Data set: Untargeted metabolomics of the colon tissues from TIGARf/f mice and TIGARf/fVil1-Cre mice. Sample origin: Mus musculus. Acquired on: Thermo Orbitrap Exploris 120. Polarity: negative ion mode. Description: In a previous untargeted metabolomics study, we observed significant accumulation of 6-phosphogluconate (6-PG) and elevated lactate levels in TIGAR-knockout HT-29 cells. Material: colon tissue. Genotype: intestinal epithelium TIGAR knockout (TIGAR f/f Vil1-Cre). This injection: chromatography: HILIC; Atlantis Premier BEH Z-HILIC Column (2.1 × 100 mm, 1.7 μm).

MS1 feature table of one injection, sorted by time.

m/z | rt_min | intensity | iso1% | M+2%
129.019 | 5.86 | 1.5e6 | - | -
179.056 | 5.86 | 1.0e6 | - | -
467.035 | 5.86 | 9.3e5 | 14 | 5
88.040 | 5.86 | 2.3e6 | - | -
135.030 | 5.86 | 1.8e6 | - | -
261.038 | 5.86 | 9.0e5 | 6 | -
586.059 | 5.86 | 1.6e6 | 18 | -
134.047 | 5.86 | 1.2e6 | - | -
87.009 | 5.86 | 1.1e6 | - | -
232.976 | 5.87 | 5.4e5 | 9 | -
258.038 | 5.88 | 3.8e5 | - | -
351.056 | 5.88 | 2.0e6 | 13 | 3
629.135 | 5.89 | 2.0e6 | 22 | 5
199.001 | 5.89 | 3.7e5 | - | -
462.066 | 5.89 | 5.1e5 | 18 | -
128.035 | 5.90 | 8.3e5 | - | -
134.047 | 5.90 | 1.1e6 | - | -
140.012 | 5.90 | 8.3e5 | - | -
83.025 | 5.90 | 6.2e5 | 7 | 27
179.056 | 5.91 | 1.1e6 | - | -
168.043 | 5.91 | 5.4e5 | - | -
319.044 | 5.92 | 1.1e6 | 11 | -
83.025 | 5.92 | 5.0e5 | - | -
435.119 | 5.92 | 3.7e5 | 17 | -
130.023 | 5.92 | 1.2e6 | 3 | -
86.033 | 5.92 | 9.2e5 | - | -
141.017 | 5.93 | 1.3e6 | 7 | -
189.052 | 5.93 | 5.1e5 | - | -
302.065 | 5.93 | 4.2e5 | 8 | -
145.062 | 5.94 | 4.6e5 | - | -
646.168 | 5.94 | 3.7e5 | 20 | -
135.030 | 5.95 | 2.2e6 | - | -
165.040 | 5.95 | 1.3e6 | - | -
280.036 | 5.95 | 5.4e5 | - | -
87.009 | 5.95 | 1.2e6 | - | -
608.212 | 5.95 | 9.9e5 | 20 | -
75.009 | 5.95 | 5.0e5 | - | -
791.278 | 5.95 | 5.0e5 | 30 | -
71.014 | 5.96 | 2.5e6 | - | -
387.117 | 5.96 | 1.3e6 | 15 | 3
128.035 | 5.96 | 9.4e5 | - | -
122.985 | 5.96 | 6.1e5 | - | -
630.194 | 5.96 | 4.8e5 | - | -
209.030 | 5.96 | 4.3e5 | - | -
290.034 | 5.96 | 3.6e5 | - | -
134.047 | 5.96 | 9.7e5 | - | -
201.026 | 5.96 | 8.0e5 | - | -
145.062 | 5.96 | 6.8e5 | 12 | -
72.993 | 5.96 | 5.9e5 | - | -
221.060 | 5.96 | 3.4e6 | 8 | 5
87.009 | 5.96 | 1.4e6 | - | -
179.056 | 5.96 | 1.1e6 | - | -
203.067 | 5.96 | 1.0e6 | 9 | -
769.127 | 5.96 | 4.8e5 | 23 | -
88.040 | 5.97 | 2.2e6 | - | -
74.025 | 5.97 | 1.2e6 | 3 | -
134.028 | 5.97 | 5.3e5 | - | -
209.030 | 5.97 | 6.6e5 | 9 | -
145.062 | 5.97 | 4.8e5 | - | -
306.077 | 5.98 | 1.0e6 | 15 | -
424.976 | 5.98 | 5.4e5 | 11 | -
114.056 | 5.98 | 4.7e5 | - | -
192.023 | 5.98 | 1.3e6 | - | -
169.047 | 5.98 | 6.9e5 | - | -
230.530 | 5.98 | 4.0e5 | - | -
134.047 | 5.99 | 8.9e5 | - | -
405.072 | 5.99 | 5.6e5 | 18 | -
132.030 | 6.00 | 1.2e6 | 5 | -
116.007 | 6.00 | 4.7e5 | - | -
88.040 | 6.00 | 2.2e6 | - | -
132.030 | 6.00 | 1.3e6 | 5 | -
147.030 | 6.02 | 4.7e5 | - | -
536.069 | 6.03 | 7.5e5 | 18 | 4
83.025 | 6.03 | 5.5e5 | - | -
141.017 | 6.04 | 1.4e6 | - | -
184.002 | 6.05 | 4.5e5 | - | -
96.970 | 6.05 | 3.2e6 | - | -
134.018 | 6.05 | 6.8e5 | - | -
87.009 | 6.05 | 1.0e6 | - | -
236.988 | 6.05 | 5.1e5 | - | -
288.084 | 6.06 | 9.6e5 | - | -
480.156 | 6.06 | 5.0e5 | 21 | -
192.023 | 6.06 | 1.4e6 | - | -
134.018 | 6.06 | 5.9e5 | - | -
112.012 | 6.06 | 4.2e5 | - | -
192.023 | 6.07 | 1.3e6 | - | -
87.009 | 6.07 | 1.2e6 | 6 | -
203.104 | 6.07 | 1.0e6 | 10 | -
129.019 | 6.07 | 9.5e5 | - | -
199.001 | 6.07 | 5.9e5 | 8 | -
118.999 | 6.07 | 4.4e5 | - | -
112.052 | 6.08 | 3.2e6 | - | -
165.040 | 6.08 | 2.5e6 | 6 | 1
519.052 | 6.08 | 9.0e5 | 13 | 4
313.004 | 6.08 | 8.3e5 | 6 | -
294.993 | 6.08 | 6.9e5 | - | -
358.947 | 6.08 | 5.6e5 | 8 | -
378.971 | 6.09 | 5.2e5 | - | -
98.964 | 6.09 | 6.3e5 | - | -
216.909 | 6.10 | 1.4e6 | - | -
134.047 | 6.10 | 1.3e6 | - | -
97.959 | 6.10 | 7.7e5 | - | -
74.025 | 6.10 | 7.1e5 | - | -
289.115 | 6.10 | 6.0e5 | 11 | -
271.105 | 6.10 | 5.1e5 | 13 | -
377.993 | 6.10 | 4.5e5 | - | -
176.917 | 6.10 | 5.1e5 | - | -
259.839 | 6.10 | 4.2e5 | - | -
196.885 | 6.11 | 5.9e5 | - | -
231.135 | 6.12 | 1.3e6 | 13 | -
83.025 | 6.12 | 6.6e5 | - | -
342.013 | 6.12 | 5.0e5 | 15 | -
118.999 | 6.13 | 6.2e5 | - | -
165.040 | 6.13 | 2.9e6 | - | -
174.937 | 6.13 | 1.8e6 | - | -
471.067 | 6.13 | 1.5e6 | - | -
209.030 | 6.13 | 5.7e5 | - | -
229.002 | 6.13 | 5.6e5 | - | -
329.028 | 6.13 | 4.1e5 | - | -
282.953 | 6.13 | 3.8e5 | - | -
87.009 | 6.14 | 1.5e6 | - | -
483.086 | 6.14 | 1.5e6 | 15 | -
335.989 | 6.14 | 1.4e6 | - | -
128.035 | 6.14 | 1.4e6 | - | -
205.035 | 6.14 | 9.6e5 | - | -
434.098 | 6.14 | 7.8e5 | - | -
298.024 | 6.14 | 6.9e5 | - | -
543.944 | 6.14 | 4.4e5 | - | -
427.060 | 6.14 | 3.9e5 | - | -
146.046 | 6.14 | 2.6e6 | - | -
211.001 | 6.14 | 2.2e6 | - | -
135.051 | 6.14 | 1.4e6 | - | -
308.978 | 6.14 | 1.3e6 | - | -
315.012 | 6.14 | 1.0e6 | - | -
422.087 | 6.14 | 1.0e6 | - | -
129.019 | 6.14 | 1.0e6 | - | -
147.030 | 6.14 | 7.6e5 | - | -
427.006 | 6.14 | 7.0e5 | - | -
558.016 | 6.14 | 7.0e5 | 78 | -
102.056 | 6.14 | 5.2e5 | - | -
361.125 | 6.14 | 4.6e5 | - | -
303.006 | 6.14 | 4.6e5 | - | -
402.994 | 6.14 | 8.4e5 | - | -
85.029 | 6.14 | 6.3e5 | - | -
360.104 | 6.14 | 6.2e5 | - | -
272.000 | 6.14 | 6.2e5 | - | -
711.023 | 6.14 | 5.4e5 | - | -
415.092 | 6.14 | 4.7e5 | - | -
1012.984 | 6.14 | 4.6e5 | - | -
547.945 | 6.14 | 4.3e5 | - | -
158.939 | 6.14 | 4.1e5 | - | -
135.030 | 6.14 | 3.7e5 | - | -
394.900 | 6.15 | 2.8e6 | - | -
202.026 | 6.15 | 1.7e6 | - | -
789.444 | 6.15 | 1.1e6 | 56 | -
536.448 | 6.15 | 8.6e5 | - | -
462.066 | 6.15 | 8.2e5 | - | -
625.936 | 6.15 | 6.9e5 | - | -
166.975 | 6.15 | 6.9e5 | - | -
825.908 | 6.15 | 5.7e5 | 126 | -
800.932 | 6.15 | 5.2e5 | - | -
319.044 | 6.15 | 4.3e5 | - | -
478.087 | 6.15 | 3.9e5 | - | -
271.464 | 6.15 | 3.7e5 | - | -
1034.953 | 6.15 | 2.8e6 | 50 | 20
565.955 | 6.15 | 2.4e6 | 14 | -
203.087 | 6.15 | 2.3e6 | - | -
704.280 | 6.15 | 1.3e6 | 102 | -
603.957 | 6.15 | 1.3e6 | 31 | -
346.055 | 6.15 | 1.2e6 | - | -
524.962 | 6.15 | 1.1e6 | 32 | -
991.290 | 6.15 | 1.0e6 | 39 | -
826.074 | 6.15 | 1.0e6 | 91 | -
264.976 | 6.15 | 9.0e5 | - | -
991.891 | 6.15 | 8.5e5 | - | -
1045.938 | 6.15 | 8.1e5 | 105 | -
203.082 | 6.15 | 6.9e5 | - | -
545.431 | 6.15 | 6.6e5 | 42 | -
126.498 | 6.15 | 6.4e5 | - | -
804.428 | 6.15 | 6.1e5 | 49 | -
794.940 | 6.15 | 5.9e5 | - | -
528.625 | 6.15 | 5.5e5 | - | -
86.829 | 6.15 | 5.2e5 | - | -
313.476 | 6.15 | 4.6e5 | - | -
158.923 | 6.15 | 4.5e5 | - | -
583.966 | 6.15 | 4.3e5 | - | -
546.933 | 6.15 | 4.2e5 | 76 | -
638.006 | 6.15 | 4.0e5 | - | -
539.941 | 6.15 | 4.0e5 | - | -
945.733 | 6.15 | 3.8e5 | - | -
811.419 | 6.15 | 3.7e5 | 77 | -
384.984 | 6.15 | 3.5e5 | - | -
176.936 | 6.15 | 3.5e5 | - | -
184.010 | 6.15 | 3.5e5 | - | -
913.475 | 6.15 | 3.5e5 | - | -
466.002 | 6.16 | 2.3e6 | 18 | 16
338.988 | 6.16 | 2.0e6 | 11 | -
322.994 | 6.16 | 1.6e6 | - | -
609.961 | 6.16 | 1.6e6 | 28 | -
991.691 | 6.16 | 1.5e6 | - | -
318.094 | 6.16 | 1.2e6 | 23 | -
992.092 | 6.16 | 6.7e5 | - | -
648.991 | 6.16 | 6.6e5 | 77 | -
296.882 | 6.16 | 5.5e5 | - | -
132.030 | 6.16 | 5.1e5 | - | -
342.469 | 6.16 | 4.8e5 | - | -
880.602 | 6.16 | 4.8e5 | 117 | -
762.305 | 6.16 | 4.4e5 | 110 | -
203.074 | 6.16 | 4.3e5 | - | -
711.606 | 6.16 | 4.2e5 | - | -
1035.454 | 6.16 | 3.6e5 | - | -
607.924 | 6.16 | 2.8e6 | 25 | 14
229.047 | 6.16 | 2.2e6 | 11 | -
609.129 | 6.16 | 2.1e6 | 31 | -
535.946 | 6.16 | 2.0e6 | 26 | -
304.471 | 6.16 | 1.4e6 | 36 | -
991.491 | 6.16 | 1.3e6 | - | -
590.980 | 6.16 | 1.2e6 | 30 | -
800.430 | 6.16 | 1.1e6 | 50 | -
538.943 | 6.16 | 1.1e6 | 52 | -
545.968 | 6.16 | 1.1e6 | 20 | 19
549.940 | 6.16 | 1.0e6 | 34 | -
669.970 | 6.16 | 8.9e5 | 51 | -
803.430 | 6.16 | 8.5e5 | 72 | -
523.990 | 6.16 | 8.5e5 | - | -
349.053 | 6.16 | 8.0e5 | - | -
284.978 | 6.16 | 7.7e5 | - | -
447.991 | 6.16 | 7.2e5 | - | -
300.084 | 6.16 | 7.1e5 | - | -
272.481 | 6.16 | 6.8e5 | - | -
408.011 | 6.16 | 6.5e5 | - | -
135.044 | 6.16 | 5.7e5 | - | -
260.861 | 6.16 | 5.0e5 | - | -
342.995 | 6.16 | 4.9e5 | - | -
562.906 | 6.16 | 4.6e5 | - | -
312.459 | 6.16 | 4.0e5 | - | -
709.605 | 6.16 | 3.6e5 | - | -
368.999 | 6.17 | 2.9e6 | 6 | -
243.062 | 6.17 | 1.5e6 | - | -
264.478 | 6.17 | 1.4e6 | - | -
158.926 | 6.17 | 6.9e5 | - | -
770.024 | 6.17 | 3.8e5 | - | -
801.931 | 6.17 | 3.5e5 | - | -
236.023 | 6.17 | 1.8e6 | - | -
278.872 | 6.17 | 1.0e6 | - | -
384.508 | 6.17 | 7.9e5 | - | -
293.486 | 6.17 | 6.8e5 | - | -
991.090 | 6.17 | 6.6e5 | - | -
304.079 | 6.17 | 6.6e5 | - | -
116.929 | 6.17 | 4.5e5 | - | -
113.036 | 6.17 | 4.3e5 | - | -
302.464 | 6.17 | 4.2e5 | - | -
241.060 | 6.18 | 3.5e6 | 8 | -
538.949 | 6.18 | 1.1e6 | 52 | -
304.061 | 6.18 | 6.3e5 | - | -
293.459 | 6.18 | 5.0e5 | - | -
247.057 | 6.18 | 4.9e5 | - | -
312.464 | 6.18 | 4.8e5 | - | -
301.475 | 6.18 | 4.4e5 | - | -
546.069 | 6.18 | 3.5e5 | - | -
135.051 | 6.18 | 1.6e6 | - | -
799.567 | 6.18 | 5.1e5 | - | -
305.469 | 6.18 | 3.6e5 | - | -
96.960 | 6.19 | 2.4e6 | - | -
218.013 | 6.19 | 5.3e5 | - | -
393.490 | 6.19 | 4.4e5 | - | -
393.072 | 6.19 | 2.2e6 | 12 | -
320.062 | 6.19 | 6.3e5 | - | -
257.078 | 6.19 | 7.4e5 | - | -
568.544 | 6.19 | 4.3e5 | 56 | -
74.025 | 6.20 | 8.0e5 | - | -
168.989 | 6.20 | 1.1e6 | - | -
173.009 | 6.20 | 9.8e5 | - | -
261.979 | 6.20 | 8.7e5 | - | -
135.044 | 6.20 | 3.5e5 | - | -
400.049 | 6.22 | 4.0e5 | - | -
165.040 | 6.22 | 1.3e6 | - | -
96.970 | 6.23 | 1.6e6 | - | -
192.023 | 6.23 | 1.0e6 | - | -
397.103 | 6.23 | 8.9e5 | 14 | 6
336.016 | 6.23 | 7.5e5 | 11 | -
165.040 | 6.23 | 1.1e6 | - | -
194.906 | 6.24 | 7.5e5 | - | -
96.970 | 6.24 | 2.0e6 | - | -
226.942 | 6.24 | 8.9e5 | - | -
284.911 | 6.25 | 6.4e5 | 13 | -
370.978 | 6.25 | 6.2e5 | - | -
236.988 | 6.25 | 5.7e5 | - | -
553.139 | 6.25 | 3.5e5 | 23 | -
168.989 | 6.26 | 1.1e6 | - | -
179.056 | 6.26 | 9.0e5 | - | -
71.014 | 6.26 | 4.8e5 | - | -
83.025 | 6.26 | 5.9e5 | - | -
88.040 | 6.27 | 1.7e6 | - | -
431.099 | 6.27 | 4.0e5 | 15 | -
229.047 | 6.27 | 1.3e6 | 8 | -
141.017 | 6.27 | 1.1e6 | - | -
338.066 | 6.28 | 2.3e6 | 11 | -
115.004 | 6.28 | 2.1e6 | - | -
303.083 | 6.28 | 4.6e5 | 16 | -
386.033 | 6.28 | 2.4e6 | 11 | 9
78.959 | 6.28 | 1.6e6 | - | -
247.057 | 6.28 | 5.5e5 | 11 | -
112.052 | 6.29 | 2.8e6 | - | -
88.040 | 6.29 | 1.7e6 | - | -
83.025 | 6.29 | 5.8e5 | - | -
71.014 | 6.29 | 5.1e5 | - | -
192.023 | 6.29 | 1.5e6 | - | -
87.009 | 6.29 | 1.0e6 | - | -
128.035 | 6.29 | 8.8e5 | - | -
317.099 | 6.30 | 2.5e6 | 16 | 2
129.019 | 6.30 | 8.4e5 | - | -
154.975 | 6.30 | 5.4e5 | - | -
289.068 | 6.31 | 1.4e6 | 13 | 2
168.030 | 6.31 | 4.2e5 | - | -
650.156 | 6.31 | 6.0e5 | 30 | 6
324.574 | 6.31 | 3.8e5 | 26 | -
130.999 | 6.31 | 3.7e5 | - | -
416.142 | 6.32 | 7.1e5 | 16 | -
141.017 | 6.32 | 1.1e6 | - | -
74.025 | 6.32 | 7.0e5 | - | -
134.047 | 6.33 | 1.6e6 | - | -
96.970 | 6.33 | 6.6e5 | - | -
112.012 | 6.33 | 1.6e6 | - | -
261.073 | 6.33 | 6.1e5 | 10 | -
88.040 | 6.34 | 1.9e6 | - | -
417.069 | 6.34 | 9.2e5 | - | -
74.025 | 6.35 | 8.3e5 | - | -
83.025 | 6.35 | 7.0e5 | - | -
112.052 | 6.36 | 3.2e6 | - | -
168.989 | 6.36 | 1.2e6 | - | -
372.970 | 6.36 | 5.7e5 | - | -
126.989 | 6.37 | 7.7e5 | 17 | -
85.029 | 6.37 | 3.5e6 | - | -
293.997 | 6.37 | 2.2e6 | - | -
388.065 | 6.37 | 8.4e5 | - | -
203.087 | 6.37 | 7.6e5 | - | -
336.044 | 6.37 | 7.3e5 | - | -
405.066 | 6.37 | 4.7e5 | - | -
183.015 | 6.37 | 4.3e5 | - | -
337.041 | 6.37 | 3.3e6 | - | -
130.999 | 6.37 | 1.6e6 | - | -
652.171 | 6.37 | 1.3e6 | 28 | 7
325.582 | 6.37 | 7.9e5 | 29 | -
273.010 | 6.38 | 1.4e6 | 11 | 16
170.000 | 6.38 | 9.1e5 | 17 | 11
405.016 | 6.38 | 7.2e5 | 22 | -
125.010 | 6.38 | 5.1e5 | - | -
217.016 | 6.38 | 1.1e6 | 9 | 8
295.993 | 6.38 | 5.3e5 | - | -
255.000 | 6.38 | 4.6e5 | - | -
319.030 | 6.38 | 4.5e5 | - | -
101.024 | 6.38 | 4.4e5 | - | -
130.999 | 6.39 | 1.7e6 | - | -
193.026 | 6.39 | 3.6e5 | - | -
112.052 | 6.39 | 2.9e6 | - | -
134.047 | 6.39 | 1.3e6 | - | -
179.056 | 6.39 | 1.0e6 | - | -
764.050 | 6.39 | 5.7e5 | 36 | -
82.453 | 6.40 | 3.5e5 | - | -
620.020 | 6.40 | 2.9e6 | 17 | 5
133.014 | 6.40 | 1.7e6 | - | -
406.992 | 6.40 | 9.2e5 | 14 | -
130.023 | 6.40 | 3.6e5 | - | -
203.087 | 6.41 | 9.3e5 | - | -
154.999 | 6.41 | 5.4e5 | - | -
623.499 | 6.42 | 6.5e5 | 63 | -
129.019 | 6.42 | 3.7e6 | - | -
78.959 | 6.42 | 2.1e6 | - | -
410.914 | 6.42 | 2.0e6 | 17 | -
217.003 | 6.42 | 1.9e6 | - | -
128.035 | 6.42 | 8.2e5 | - | -
74.025 | 6.42 | 6.7e5 | - | -
1010.874 | 6.42 | 4.0e5 | 61 | -
358.959 | 6.42 | 3.8e5 | 57 | -
757.904 | 6.42 | 3.6e5 | 93 | -
112.012 | 6.43 | 2.9e6 | - | -
493.946 | 6.43 | 2.9e6 | 33 | -
202.026 | 6.43 | 7.6e5 | 20 | 10
442.975 | 6.43 | 4.3e5 | 27 | -
252.960 | 6.43 | 1.1e6 | 17 | -
586.934 | 6.43 | 9.7e5 | 23 | -
746.915 | 6.43 | 5.5e5 | 68 | -
461.925 | 6.43 | 4.6e5 | 23 | 21
504.931 | 6.44 | 2.5e6 | 33 | -
504.943 | 6.45 | 1.5e6 | 11 | -
526.913 | 6.45 | 9.6e5 | 24 | 14
381.048 | 6.46 | 7.0e5 | - | -
515.921 | 6.46 | 4.7e5 | 38 | -
179.056 | 6.47 | 9.2e5 | - | -
610.113 | 6.47 | 4.9e5 | 26 | -
112.012 | 6.47 | 1.3e6 | - | -
141.017 | 6.49 | 1.2e6 | - | -
115.004 | 6.50 | 8.2e5 | - | -
96.970 | 6.50 | 4.7e5 | - | -
74.025 | 6.51 | 6.2e5 | - | -
87.009 | 6.51 | 2.3e6 | - | -
141.017 | 6.51 | 1.0e6 | 6 | -
133.014 | 6.52 | 2.4e6 | - | -
655.109 | 6.52 | 8.6e5 | 23 | -
